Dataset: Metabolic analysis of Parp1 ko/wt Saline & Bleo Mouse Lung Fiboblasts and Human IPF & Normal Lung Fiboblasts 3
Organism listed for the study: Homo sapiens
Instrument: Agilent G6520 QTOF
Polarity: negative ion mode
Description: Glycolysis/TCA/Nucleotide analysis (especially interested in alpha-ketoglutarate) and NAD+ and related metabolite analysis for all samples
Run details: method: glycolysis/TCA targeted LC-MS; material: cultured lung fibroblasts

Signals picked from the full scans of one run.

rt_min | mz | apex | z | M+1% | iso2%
27.31 | 325.016 | 7.2e2 | - | - | -
27.34 | 755.989 | 8.0e2 | - | - | -
27.34 | 488.277 | 5.8e2 | - | - | -
27.36 | 663.342 | 7.6e2 | - | - | -
27.36 | 339.028 | 7.4e2 | - | - | -
27.36 | 195.906 | 5.7e2 | - | - | -
27.38 | 288.909 | 8.8e2 | - | - | -
27.38 | 663.353 | 8.3e2 | - | - | -
27.38 | 153.867 | 6.4e2 | - | - | -
27.38 | 250.040 | 6.3e2 | - | - | -
27.38 | 280.981 | 6.0e2 | - | - | -
27.38 | 529.292 | 5.9e2 | - | - | -
27.38 | 486.249 | 4.9e2 | - | - | -
27.38 | 312.904 | 4.9e2 | - | - | -
27.39 | 195.808 | 6.2e2 | - | - | -
27.39 | 234.920 | 5.8e2 | - | - | -
27.39 | 292.889 | 5.8e2 | - | - | -
27.39 | 1080.000 | 5.0e2 | - | - | -
27.41 | 271.085 | 7.7e2 | - | - | -
27.41 | 192.067 | 7.3e2 | - | - | -
27.41 | 270.940 | 5.6e2 | - | - | -
27.43 | 115.037 | 4.9e2 | - | - | -
27.44 | 121.034 | 1.0e3 | - | - | -
27.44 | 325.184 | 7.4e2 | - | - | -
27.44 | 129.091 | 6.7e2 | - | - | -
27.44 | 725.529 | 5.7e2 | - | - | -
27.44 | 327.016 | 5.3e2 | - | - | -
27.44 | 994.040 | 5.2e2 | - | - | -
27.46 | 250.037 | 5.6e2 | - | - | -
27.46 | 157.085 | 5.2e2 | - | - | -
27.48 | 174.988 | 7.6e2 | - | - | -
27.48 | 433.298 | 7.3e2 | - | - | -
27.48 | 174.058 | 6.1e2 | - | - | -
27.49 | 305.248 | 8.3e2 | - | - | -
27.49 | 417.070 | 6.9e2 | - | - | -
27.49 | 1174.218 | 5.9e2 | - | - | -
27.49 | 336.896 | 5.2e2 | - | - | -
27.49 | 380.991 | 4.9e2 | - | - | -
27.51 | 219.843 | 8.9e2 | - | - | -
27.51 | 271.158 | 8.5e2 | - | - | -
27.51 | 192.069 | 6.6e2 | - | - | -
27.53 | 444.238 | 6.9e2 | - | - | -
27.53 | 156.945 | 6.5e2 | - | - | -
27.53 | 1010.023 | 5.5e2 | - | - | -
27.54 | 513.297 | 8.3e2 | - | - | -
27.54 | 330.917 | 6.1e2 | - | - | -
27.54 | 663.340 | 5.5e2 | - | - | -
27.54 | 225.076 | 5.4e2 | - | - | -
27.56 | 274.050 | 1.0e3 | - | - | -
27.56 | 236.175 | 5.6e2 | - | - | -
27.56 | 197.807 | 5.4e2 | - | - | -
27.56 | 153.865 | 5.0e2 | - | - | -
27.56 | 388.127 | 4.9e2 | - | - | -
27.58 | 345.086 | 9.4e2 | - | - | -
27.58 | 299.001 | 8.7e2 | - | - | -
27.58 | 242.216 | 8.3e2 | - | - | -
27.58 | 472.247 | 5.6e2 | - | - | -
27.58 | 1080.013 | 5.5e2 | - | - | -
27.59 | 221.839 | 7.2e2 | - | - | -
27.59 | 286.099 | 5.9e2 | - | - | -
27.61 | 292.890 | 8.4e2 | - | - | -
27.61 | 209.936 | 6.9e2 | - | - | -
27.61 | 513.290 | 5.7e2 | - | - | -
27.63 | 305.023 | 9.6e2 | - | - | -
27.63 | 661.366 | 7.6e2 | - | - | -
27.63 | 191.020 | 5.9e2 | - | - | -
27.63 | 444.969 | 4.9e2 | - | - | -
27.64 | 121.035 | 1.1e3 | - | - | -
27.64 | 693.968 | 1.1e3 | - | - | -
27.64 | 181.005 | 1.0e3 | - | - | -
27.64 | 357.929 | 9.6e2 | - | - | -
27.64 | 280.979 | 8.5e2 | - | - | -
27.64 | 828.987 | 7.9e2 | - | - | -
27.64 | 234.922 | 6.4e2 | - | - | -
27.64 | 211.061 | 6.2e2 | - | - | -
27.64 | 279.230 | 5.9e2 | - | - | -
27.64 | 757.975 | 5.4e2 | - | - | -
27.66 | 325.177 | 6.4e2 | - | - | -
27.68 | 183.005 | 7.8e2 | - | - | -
27.68 | 303.230 | 7.6e2 | - | - | -
27.68 | 882.021 | 7.4e2 | - | - | -
27.68 | 339.030 | 7.3e2 | - | - | -
27.68 | 297.242 | 6.9e2 | - | - | -
27.68 | 250.038 | 6.8e2 | - | - | -
27.68 | 593.977 | 6.2e2 | - | - | -
27.68 | 153.870 | 5.4e2 | - | - | -
27.68 | 606.998 | 5.2e2 | - | - | -
27.69 | 262.062 | 6.1e2 | - | - | -
27.69 | 233.922 | 6.0e2 | - | - | -
27.69 | 768.533 | 5.1e2 | - | - | -
27.69 | 270.939 | 5.0e2 | - | - | -
27.71 | 155.947 | 7.6e2 | - | - | -
27.71 | 130.089 | 5.5e2 | - | - | -
27.71 | 195.812 | 5.2e2 | - | - | -
27.73 | 470.251 | 9.7e2 | - | - | -
27.73 | 288.909 | 9.3e2 | - | - | -
27.74 | 137.889 | 5.0e2 | - | - | -
27.74 | 68.995 | 4.9e2 | - | - | -
27.77 | 195.034 | 9.8e2 | - | - | -
27.77 | 142.019 | 6.8e2 | - | - | -
27.77 | 117.001 | 6.7e2 | - | - | -
27.77 | 884.004 | 6.0e2 | - | - | -
27.77 | 867.000 | 6.0e2 | - | - | -
27.77 | 469.941 | 5.5e2 | - | - | -
27.79 | 271.086 | 8.5e2 | - | - | -
27.79 | 176.987 | 5.8e2 | - | - | -
27.79 | 228.205 | 4.9e2 | - | - | -
27.81 | 269.239 | 6.4e2 | - | - | -
27.81 | 488.284 | 6.0e2 | - | - | -
27.82 | 132.899 | 8.2e2 | - | - | -
27.84 | 113.022 | 9.6e2 | - | - | -
27.84 | 137.893 | 7.5e2 | - | - | -
27.84 | 130.086 | 6.3e2 | - | - | -
27.84 | 236.175 | 5.9e2 | - | - | -
27.86 | 151.050 | 5.9e2 | - | - | -
27.87 | 325.018 | 1.0e3 | - | - | -
27.87 | 195.029 | 9.8e2 | - | - | -
27.87 | 470.258 | 8.9e2 | - | - | -
27.87 | 661.373 | 7.7e2 | - | - | -
27.87 | 223.019 | 7.4e2 | - | - | -
27.87 | 909.054 | 6.1e2 | - | - | -
27.87 | 380.988 | 5.9e2 | - | - | -
27.87 | 792.567 | 5.1e2 | - | - | -
27.89 | 255.819 | 9.0e2 | - | - | -
27.89 | 250.980 | 8.5e2 | - | - | -
27.89 | 242.216 | 8.2e2 | - | - | -
27.89 | 292.891 | 6.1e2 | - | - | -
27.92 | 417.074 | 6.5e2 | - | - | -
27.92 | 316.064 | 5.9e2 | - | - | -
27.94 | 236.171 | 5.4e2 | - | - | -
27.96 | 269.245 | 7.3e2 | - | - | -
27.96 | 325.180 | 6.7e2 | - | - | -
27.96 | 181.005 | 6.6e2 | - | - | -
27.96 | 142.019 | 6.3e2 | - | - | -
27.96 | 593.980 | 5.0e2 | - | - | -
27.99 | 258.922 | 9.3e2 | - | - | -
27.99 | 768.529 | 6.2e2 | - | - | -
27.99 | 450.103 | 5.2e2 | - | - | -
27.99 | 1036.045 | 4.9e2 | - | - | -
28.01 | 209.933 | 7.0e2 | - | - | -
28.01 | 994.029 | 6.6e2 | - | - | -
28.01 | 286.101 | 5.8e2 | - | - | -
28.01 | 192.958 | 5.5e2 | - | - | -
28.01 | 515.279 | 5.0e2 | - | - | -
28.02 | 274.052 | 8.1e2 | - | - | -
28.02 | 132.993 | 5.9e2 | - | - | -
28.04 | 725.526 | 6.0e2 | - | - | -
28.06 | 693.967 | 1.0e3 | - | - | -
28.06 | 132.897 | 8.0e2 | - | - | -
28.06 | 387.020 | 7.3e2 | - | - | -
28.06 | 469.944 | 5.8e2 | - | - | -
28.06 | 882.998 | 5.6e2 | - | - | -
28.07 | 796.020 | 8.7e2 | - | - | -
28.07 | 279.163 | 7.9e2 | - | - | -
28.07 | 1010.022 | 7.8e2 | - | - | -
28.07 | 968.998 | 5.8e2 | - | - | -
28.07 | 312.905 | 5.5e2 | - | - | -
28.09 | 177.039 | 1.0e3 | - | - | -
28.09 | 347.011 | 7.0e2 | - | - | -
28.09 | 345.084 | 6.8e2 | - | - | -
28.09 | 757.983 | 5.2e2 | - | - | -
28.11 | 173.958 | 9.2e2 | - | - | -
28.11 | 219.846 | 6.3e2 | - | - | -
28.11 | 472.239 | 5.6e2 | - | - | -
28.11 | 272.882 | 5.3e2 | - | - | -
28.11 | 249.160 | 5.0e2 | - | - | -
28.11 | 185.154 | 5.0e2 | - | - | -
28.12 | 271.156 | 8.8e2 | - | - | -
28.12 | 187.097 | 7.0e2 | - | - | -
28.12 | 176.987 | 5.4e2 | - | - | -
28.14 | 223.022 | 9.0e2 | - | - | -
28.14 | 242.218 | 7.8e2 | - | - | -
28.14 | 978.976 | 7.5e2 | - | - | -
28.14 | 236.179 | 5.0e2 | - | - | -
28.14 | 727.546 | 5.0e2 | - | - | -
28.16 | 470.258 | 7.0e2 | - | - | -
28.17 | 297.154 | 9.5e2 | - | - | -
28.17 | 292.888 | 6.5e2 | - | - | -
28.17 | 192.069 | 6.1e2 | - | - | -
28.19 | 325.019 | 9.6e2 | - | - | -
28.19 | 191.018 | 6.1e2 | - | - | -
28.21 | 132.899 | 1.0e3 | - | - | -
28.22 | 174.987 | 9.0e2 | - | - | -
28.22 | 357.927 | 8.9e2 | - | - | -
28.22 | 387.014 | 8.1e2 | - | - | -
28.22 | 305.246 | 7.8e2 | - | - | -
28.22 | 345.005 | 7.1e2 | - | - | -
28.22 | 481.962 | 6.7e2 | - | - | -
28.22 | 593.976 | 6.6e2 | - | - | -
28.22 | 882.020 | 6.4e2 | - | - | -
28.22 | 330.915 | 6.2e2 | - | - | -
28.22 | 962.999 | 5.6e2 | - | - | -
28.22 | 192.954 | 5.1e2 | - | - | -
28.24 | 269.244 | 6.6e2 | - | - | -
28.24 | 437.102 | 5.3e2 | - | - | -
28.26 | 121.032 | 9.7e2 | - | - | -
28.26 | 472.246 | 5.0e2 | - | - | -
28.27 | 255.822 | 8.0e2 | - | - | -
28.29 | 173.957 | 1.1e3 | - | - | -
28.29 | 209.933 | 7.8e2 | - | - | -
28.29 | 142.020 | 6.1e2 | - | - | -
28.29 | 388.134 | 5.9e2 | - | - | -
28.29 | 1080.007 | 5.8e2 | - | - | -
28.29 | 279.232 | 5.6e2 | - | - | -
28.29 | 270.941 | 4.9e2 | - | - | -
28.31 | 271.224 | 4.9e2 | - | - | -
28.32 | 174.061 | 5.5e2 | - | - | -
28.34 | 174.991 | 8.7e2 | - | - | -
28.34 | 299.006 | 6.6e2 | - | - | -
28.34 | 312.904 | 5.8e2 | - | - | -
28.35 | 250.978 | 7.0e2 | - | - | -
28.35 | 211.065 | 6.5e2 | - | - | -
28.35 | 192.957 | 5.4e2 | - | - | -
28.37 | 196.903 | 7.1e2 | - | - | -
28.37 | 276.049 | 5.7e2 | - | - | -
28.39 | 271.085 | 8.6e2 | - | - | -
28.39 | 257.821 | 6.6e2 | - | - | -
28.39 | 796.024 | 5.1e2 | - | - | -
28.39 | 219.842 | 4.9e2 | - | - | -
28.40 | 262.059 | 7.2e2 | - | - | -
28.40 | 724.494 | 6.7e2 | 2 | 49 | -
28.40 | 280.978 | 5.4e2 | - | - | -
28.42 | 177.039 | 8.3e2 | - | - | -
28.45 | 279.160 | 6.8e2 | - | - | -
28.45 | 299.000 | 5.6e2 | - | - | -
28.45 | 183.003 | 5.4e2 | - | - | -
28.47 | 470.254 | 7.0e2 | - | - | -
28.49 | 196.901 | 9.1e2 | - | - | -
28.49 | 257.239 | 5.1e2 | - | - | -
28.50 | 209.067 | 7.9e2 | - | - | -
28.50 | 345.011 | 7.5e2 | - | - | -
28.50 | 242.173 | 7.1e2 | - | - | -
28.50 | 387.018 | 6.7e2 | - | - | -
28.50 | 962.987 | 5.3e2 | - | - | -
28.50 | 286.099 | 5.2e2 | - | - | -
28.50 | 989.009 | 5.2e2 | - | - | -
28.50 | 380.991 | 5.1e2 | - | - | -
28.52 | 325.019 | 1.1e3 | - | - | -
28.52 | 325.186 | 5.6e2 | - | - | -
28.54 | 174.988 | 8.0e2 | - | - | -
28.55 | 305.021 | 1.0e3 | - | - | -
28.55 | 796.022 | 8.7e2 | - | - | -
28.55 | 219.844 | 7.1e2 | - | - | -
28.55 | 316.060 | 6.9e2 | - | - | -
28.55 | 725.518 | 6.2e2 | - | - | -
28.55 | 280.977 | 6.2e2 | - | - | -
28.55 | 292.892 | 5.3e2 | - | - | -
28.55 | 723.486 | 5.1e2 | - | - | -
28.57 | 269.247 | 7.4e2 | - | - | -
28.57 | 312.907 | 6.7e2 | - | - | -
28.59 | 277.048 | 4.9e2 | - | - | -
28.60 | 177.036 | 7.6e2 | - | - | -
28.62 | 236.173 | 6.2e2 | - | - | -
28.62 | 489.280 | 5.8e2 | - | - | -
28.62 | 472.240 | 5.1e2 | - | - | -
28.62 | 450.102 | 5.0e2 | - | - | -
28.64 | 325.014 | 1.0e3 | - | - | -
28.64 | 856.972 | 8.8e2 | - | - | -
28.64 | 257.818 | 8.1e2 | - | - | -
28.64 | 270.937 | 5.3e2 | - | - | -
28.64 | 228.202 | 5.2e2 | - | - | -
28.65 | 297.154 | 1.0e3 | - | - | -
28.65 | 150.934 | 6.9e2 | - | - | -
28.65 | 279.231 | 6.1e2 | - | - | -
28.65 | 255.823 | 6.0e2 | - | - | -
28.65 | 185.153 | 5.2e2 | - | - | -
28.67 | 272.881 | 7.7e2 | - | - | -
28.67 | 298.997 | 7.7e2 | - | - | -
28.67 | 196.905 | 6.8e2 | - | - | -
28.67 | 882.020 | 5.6e2 | - | - | -
28.67 | 187.100 | 5.5e2 | - | - | -
28.67 | 234.922 | 5.5e2 | - | - | -
28.69 | 121.035 | 1.0e3 | - | - | -
28.69 | 347.009 | 1.0e3 | - | - | -
28.69 | 828.985 | 8.3e2 | - | - | -
28.69 | 223.019 | 7.6e2 | - | - | -
28.69 | 113.020 | 6.8e2 | - | - | -
28.70 | 316.063 | 6.8e2 | - | - | -
28.70 | 725.517 | 6.4e2 | - | - | -
28.72 | 423.090 | 8.6e2 | - | - | -
28.72 | 330.919 | 6.3e2 | - | - | -
28.74 | 174.953 | 9.3e2 | - | - | -
28.74 | 130.085 | 7.7e2 | - | - | -
28.74 | 211.061 | 6.4e2 | - | - | -
28.75 | 593.976 | 6.9e2 | - | - | -
28.75 | 999.007 | 6.3e2 | - | - | -
28.75 | 183.008 | 6.1e2 | - | - | -
28.75 | 292.890 | 5.2e2 | - | - | -
28.75 | 858.971 | 5.2e2 | - | - | -
28.77 | 195.032 | 9.0e2 | - | - | -
28.77 | 181.007 | 5.8e2 | - | - | -
28.79 | 128.032 | 1.1e3 | - | - | -
28.79 | 297.153 | 8.7e2 | - | - | -
28.79 | 155.946 | 6.6e2 | - | - | -
28.79 | 242.218 | 6.4e2 | - | - | -
28.79 | 196.901 | 5.1e2 | - | - | -
28.80 | 288.907 | 6.9e2 | - | - | -
28.80 | 192.068 | 6.7e2 | - | - | -
28.80 | 487.285 | 5.7e2 | - | - | -
28.82 | 225.074 | 6.1e2 | - | - | -
28.82 | 272.885 | 5.6e2 | - | - | -
28.84 | 137.890 | 9.9e2 | - | - | -
28.84 | 339.028 | 7.6e2 | - | - | -
28.84 | 470.249 | 6.0e2 | - | - | -
28.84 | 286.106 | 4.9e2 | - | - | -
28.85 | 209.071 | 7.1e2 | - | - | -
28.85 | 257.817 | 6.1e2 | - | - | -
28.85 | 712.482 | 5.2e2 | - | - | -
28.87 | 305.019 | 9.4e2 | - | - | -
28.87 | 233.922 | 4.9e2 | - | - | -
28.92 | 150.934 | 7.4e2 | - | - | -
28.92 | 347.087 | 4.9e2 | - | - | -
28.94 | 132.992 | 6.7e2 | - | - | -
28.94 | 158.080 | 6.3e2 | - | - | -
28.94 | 724.493 | 6.1e2 | - | - | -
28.94 | 312.905 | 5.1e2 | - | - | -
28.95 | 174.954 | 1.0e3 | - | - | -
28.95 | 286.102 | 6.3e2 | - | - | -
28.95 | 1006.985 | 5.9e2 | - | - | -
28.97 | 197.808 | 5.6e2 | - | - | -
28.98 | 297.150 | 1.0e3 | - | - | -
28.98 | 191.018 | 8.4e2 | - | - | -
28.98 | 417.069 | 7.4e2 | - | - | -
28.98 | 196.902 | 6.8e2 | - | - | -
29.00 | 299.002 | 9.5e2 | - | - | -
29.00 | 435.082 | 7.0e2 | - | - | -
29.00 | 884.005 | 6.9e2 | - | - | -
29.00 | 325.184 | 6.4e2 | - | - | -
29.00 | 345.008 | 6.0e2 | - | - | -
29.00 | 192.957 | 5.9e2 | - | - | -
29.02 | 116.969 | 1.1e3 | - | - | -
29.02 | 258.919 | 1.0e3 | - | - | -
29.02 | 209.067 | 7.8e2 | - | - | -
29.02 | 223.021 | 7.2e2 | - | - | -
29.02 | 387.018 | 5.9e2 | - | - | -
29.02 | 253.012 | 5.8e2 | - | - | -
29.02 | 279.158 | 5.4e2 | - | - | -
29.03 | 257.822 | 6.3e2 | - | - | -
29.03 | 989.018 | 6.1e2 | - | - | -
29.03 | 487.288 | 5.7e2 | - | - | -
29.05 | 999.016 | 8.1e2 | - | - | -
29.05 | 347.011 | 7.5e2 | - | - | -
29.05 | 183.005 | 6.6e2 | - | - | -
29.05 | 968.993 | 5.5e2 | - | - | -
29.05 | 1177.239 | 5.5e2 | - | - | -
29.05 | 1078.117 | 5.1e2 | - | - | -
29.05 | 152.933 | 5.1e2 | - | - | -
29.07 | 325.015 | 8.9e2 | - | - | -
29.07 | 276.049 | 5.7e2 | - | - | -
29.07 | 270.935 | 4.9e2 | - | - | -
29.08 | 279.163 | 6.4e2 | - | - | -
29.08 | 1010.020 | 5.6e2 | - | - | -
29.08 | 329.094 | 5.0e2 | - | - | -
29.08 | 330.915 | 5.0e2 | - | - | -
29.10 | 312.171 | 7.6e2 | - | - | -
29.13 | 195.033 | 8.0e2 | - | - | -
29.13 | 192.910 | 5.8e2 | - | - | -
29.13 | 1080.011 | 5.1e2 | - | - | -
29.17 | 250.039 | 7.6e2 | - | - | -
29.17 | 724.983 | 5.7e2 | - | - | -
29.18 | 242.174 | 8.9e2 | - | - | -
29.18 | 183.007 | 5.1e2 | - | - | -
29.20 | 271.085 | 8.1e2 | - | - | -
29.20 | 339.033 | 6.8e2 | - | - | -
29.20 | 288.908 | 6.5e2 | - | - | -
29.20 | 185.154 | 6.0e2 | - | - | -
29.22 | 137.892 | 6.8e2 | - | - | -
29.22 | 757.975 | 5.6e2 | - | - | -
29.22 | 387.013 | 5.4e2 | - | - | -
29.23 | 723.475 | 6.8e2 | 2 | 51 | -
29.23 | 277.045 | 6.2e2 | - | - | -
29.23 | 152.933 | 6.2e2 | - | - | -
29.23 | 303.233 | 5.5e2 | - | - | -
29.23 | 960.994 | 5.1e2 | - | - | -
29.25 | 316.063 | 8.9e2 | - | - | -
29.25 | 262.061 | 7.7e2 | - | - | -
29.25 | 345.013 | 6.1e2 | - | - | -
29.25 | 267.232 | 5.1e2 | - | - | -
29.25 | 470.249 | 5.1e2 | - | - | -
29.27 | 271.158 | 8.6e2 | - | - | -
29.27 | 250.037 | 7.7e2 | - | - | -
29.27 | 249.974 | 5.0e2 | - | - | -
29.28 | 299.003 | 8.2e2 | - | - | -
29.28 | 234.921 | 6.2e2 | - | - | -
29.28 | 286.100 | 6.0e2 | - | - | -
29.28 | 279.160 | 5.8e2 | - | - | -
29.28 | 330.918 | 5.4e2 | - | - | -
29.28 | 380.983 | 5.0e2 | - | - | -
29.28 | 197.061 | 4.9e2 | - | - | -
29.30 | 269.247 | 7.7e2 | - | - | -
29.30 | 272.884 | 7.2e2 | - | - | -
29.32 | 273.152 | 5.4e2 | - | - | -
29.33 | 196.906 | 7.7e2 | - | - | -
29.33 | 435.087 | 5.2e2 | - | - | -
29.35 | 211.062 | 7.7e2 | - | - | -
29.37 | 288.913 | 5.0e2 | - | - | -
29.37 | 437.103 | 4.9e2 | - | - | -
29.38 | 121.031 | 1.1e3 | - | - | -
29.38 | 269.239 | 8.2e2 | - | - | -
29.38 | 271.153 | 7.9e2 | - | - | -
